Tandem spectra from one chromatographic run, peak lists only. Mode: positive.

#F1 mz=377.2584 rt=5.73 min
m/z=157.079; I=16
m/z=209.115; I=11
m/z=234.123; I=7
m/z=235.136; I=15
m/z=249.149; I=15
m/z=250.156; I=7
m/z=251.163; I=12
m/z=337.199; I=8
m/z=375.296; I=18
m/z=377.258; I=100

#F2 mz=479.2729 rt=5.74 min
m/z=130.042; I=8
m/z=176.050; I=26
m/z=325.204; I=16
m/z=353.202; I=15
m/z=354.200; I=5
m/z=364.274; I=9
m/z=371.212; I=65
m/z=372.215; I=11
m/z=462.276; I=5
m/z=479.273; I=100

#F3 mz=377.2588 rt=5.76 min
m/z=93.042; I=4
m/z=120.056; I=100
m/z=121.060; I=9
m/z=149.037; I=4
m/z=157.080; I=5
m/z=166.065; I=23
m/z=223.132; I=6
m/z=249.154; I=7
m/z=360.248; I=4
m/z=377.258; I=15

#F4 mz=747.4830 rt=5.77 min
m/z=263.224; I=12
m/z=277.204; I=29
m/z=337.265; I=13
m/z=491.370; I=61
m/z=492.373; I=22
m/z=531.402; I=100
m/z=532.405; I=38
m/z=613.482; I=50
m/z=614.486; I=20
m/z=631.496; I=24

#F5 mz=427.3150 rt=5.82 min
m/z=135.094; I=19
m/z=145.079; I=24
m/z=173.076; I=61
m/z=191.088; I=29
m/z=237.149; I=19
m/z=239.164; I=20
m/z=267.161; I=100
m/z=268.165; I=22
m/z=285.176; I=25
m/z=409.300; I=31

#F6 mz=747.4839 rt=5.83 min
m/z=154.989; I=9
m/z=263.224; I=10
m/z=277.204; I=18
m/z=337.264; I=9
m/z=491.370; I=100
m/z=492.372; I=36
m/z=531.402; I=23
m/z=613.483; I=29
m/z=614.488; I=11
m/z=631.491; I=11

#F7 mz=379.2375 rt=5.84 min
m/z=121.078; I=6
m/z=157.079; I=17
m/z=159.096; I=11
m/z=206.063; I=5
m/z=292.210; I=5
m/z=320.212; I=6
m/z=347.207; I=8
m/z=360.244; I=5
m/z=377.310; I=10
m/z=379.237; I=100

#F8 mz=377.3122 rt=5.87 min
m/z=142.055; I=10
m/z=149.110; I=13
m/z=157.080; I=100
m/z=158.084; I=12
m/z=159.095; I=60
m/z=160.099; I=8
m/z=171.097; I=12
m/z=197.114; I=7
m/z=251.165; I=7
m/z=377.313; I=76

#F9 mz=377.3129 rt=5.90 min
m/z=157.080; I=100
m/z=158.082; I=11
m/z=159.095; I=47
m/z=223.131; I=10
m/z=235.136; I=11
m/z=249.150; I=15
m/z=250.155; I=22
m/z=251.163; I=13
m/z=375.295; I=28
m/z=377.312; I=56

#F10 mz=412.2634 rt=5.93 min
m/z=116.045; I=20
m/z=183.095; I=12
m/z=237.148; I=16
m/z=238.157; I=10
m/z=238.202; I=16
m/z=239.165; I=9
m/z=298.226; I=100
m/z=299.228; I=25
m/z=302.203; I=10
m/z=306.270; I=50

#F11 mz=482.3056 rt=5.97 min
m/z=130.041; I=33
m/z=176.051; I=62
m/z=296.209; I=44
m/z=297.208; I=15
m/z=322.265; I=16
m/z=355.214; I=92
m/z=356.216; I=24
m/z=422.281; I=22
m/z=480.284; I=20
m/z=482.299; I=100

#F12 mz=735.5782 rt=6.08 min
m/z=236.133; I=22
m/z=379.273; I=42
m/z=456.368; I=21
m/z=472.360; I=19
m/z=474.376; I=100
m/z=475.379; I=20
m/z=480.362; I=15
m/z=498.378; I=40
m/z=499.383; I=19
m/z=733.491; I=14

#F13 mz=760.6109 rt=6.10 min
m/z=480.365; I=10
m/z=491.369; I=11
m/z=498.376; I=53
m/z=499.378; I=14
m/z=545.417; I=28
m/z=575.501; I=64
m/z=576.508; I=31
m/z=613.482; I=15
m/z=671.529; I=13
m/z=760.612; I=100

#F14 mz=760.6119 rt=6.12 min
m/z=491.369; I=30
m/z=498.376; I=47
m/z=499.380; I=15
m/z=545.419; I=33
m/z=546.421; I=15
m/z=575.501; I=61
m/z=576.507; I=27
m/z=613.483; I=16
m/z=665.478; I=12
m/z=760.612; I=100

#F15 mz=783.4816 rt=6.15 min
m/z=184.054; I=39
m/z=207.981; I=24
m/z=513.353; I=8
m/z=635.467; I=11
m/z=685.503; I=100
m/z=686.508; I=49
m/z=687.506; I=14
m/z=695.524; I=24
m/z=696.535; I=8
m/z=783.480; I=44

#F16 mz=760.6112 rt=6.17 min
m/z=491.369; I=38
m/z=492.374; I=13
m/z=498.376; I=41
m/z=499.380; I=18
m/z=545.419; I=38
m/z=546.421; I=16
m/z=575.502; I=54
m/z=576.505; I=18
m/z=613.482; I=26
m/z=760.612; I=100

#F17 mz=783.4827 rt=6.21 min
m/z=184.054; I=66
m/z=207.981; I=32
m/z=611.335; I=13
m/z=685.502; I=100
m/z=686.509; I=45
m/z=687.511; I=15
m/z=695.523; I=84
m/z=696.530; I=31
m/z=708.557; I=14
m/z=783.483; I=63

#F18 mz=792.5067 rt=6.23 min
m/z=142.064; I=12
m/z=188.074; I=64
m/z=189.077; I=6
m/z=337.264; I=100
m/z=338.268; I=26
m/z=340.238; I=11
m/z=358.250; I=71
m/z=359.254; I=16
m/z=376.262; I=8
m/z=792.504; I=15

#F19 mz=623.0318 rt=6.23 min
m/z=331.945; I=8
m/z=393.964; I=16
m/z=413.971; I=13
m/z=415.966; I=10
m/z=455.983; I=14
m/z=475.988; I=14
m/z=477.985; I=30
m/z=540.004; I=81
m/z=558.015; I=23
m/z=623.031; I=100

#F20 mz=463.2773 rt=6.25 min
m/z=355.216; I=37
m/z=356.220; I=8
m/z=463.277; I=100

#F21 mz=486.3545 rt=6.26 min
m/z=109.039; I=7
m/z=147.093; I=8
m/z=149.111; I=40
m/z=163.128; I=7
m/z=185.113; I=6
m/z=191.088; I=19
m/z=219.195; I=12
m/z=245.138; I=14
m/z=315.221; I=100
m/z=316.224; I=28

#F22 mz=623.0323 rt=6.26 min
m/z=393.963; I=18
m/z=413.970; I=11
m/z=415.965; I=10
m/z=455.984; I=17
m/z=475.989; I=14
m/z=477.986; I=32
m/z=540.004; I=91
m/z=541.006; I=11
m/z=558.017; I=32
m/z=623.032; I=100

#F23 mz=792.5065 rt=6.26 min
m/z=142.063; I=14
m/z=188.073; I=98
m/z=189.076; I=8
m/z=337.264; I=96
m/z=338.267; I=24
m/z=340.237; I=17
m/z=358.250; I=100
m/z=359.253; I=22
m/z=376.261; I=9
m/z=792.503; I=18

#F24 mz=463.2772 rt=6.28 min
m/z=158.023; I=2
m/z=176.053; I=2
m/z=355.215; I=37
m/z=356.218; I=9
m/z=357.221; I=2
m/z=463.277; I=100

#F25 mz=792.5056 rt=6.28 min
m/z=142.063; I=18
m/z=188.073; I=78
m/z=189.075; I=8
m/z=337.264; I=73
m/z=338.268; I=22
m/z=340.240; I=13
m/z=358.250; I=100
m/z=359.252; I=24
m/z=376.262; I=8
m/z=792.505; I=14

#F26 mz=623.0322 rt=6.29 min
m/z=331.945; I=8
m/z=393.963; I=16
m/z=413.972; I=10
m/z=415.965; I=10
m/z=455.980; I=14
m/z=475.989; I=18
m/z=477.985; I=31
m/z=540.004; I=78
m/z=558.014; I=24
m/z=623.032; I=100

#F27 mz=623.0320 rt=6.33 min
m/z=331.944; I=12
m/z=393.962; I=20
m/z=413.970; I=9
m/z=415.967; I=13
m/z=455.983; I=20
m/z=475.990; I=19
m/z=477.985; I=33
m/z=540.003; I=82
m/z=558.016; I=28
m/z=623.031; I=100

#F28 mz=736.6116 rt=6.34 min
m/z=236.135; I=13
m/z=456.363; I=4
m/z=474.374; I=35
m/z=475.377; I=10
m/z=480.367; I=3
m/z=498.375; I=13
m/z=499.380; I=5
m/z=641.483; I=6
m/z=734.603; I=4
m/z=736.611; I=100

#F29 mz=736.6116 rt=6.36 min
m/z=236.134; I=13
m/z=305.201; I=5
m/z=456.367; I=5
m/z=474.375; I=35
m/z=475.378; I=12
m/z=480.365; I=5
m/z=498.378; I=14
m/z=597.485; I=6
m/z=641.480; I=8
m/z=736.611; I=100

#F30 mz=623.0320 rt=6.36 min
m/z=331.944; I=9
m/z=393.963; I=19
m/z=413.972; I=8
m/z=415.967; I=9
m/z=455.983; I=17
m/z=475.989; I=14
m/z=477.986; I=30
m/z=540.004; I=83
m/z=558.014; I=29
m/z=623.031; I=100

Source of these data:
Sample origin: Ramaria flavobrunnescens var. aromatica
Acquired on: impact HD
Sample: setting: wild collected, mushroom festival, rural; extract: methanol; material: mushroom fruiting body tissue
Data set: Mount Pisgah Mushrooms 2019 Samples
Keywords: Mushrooms, Mount Pisgah
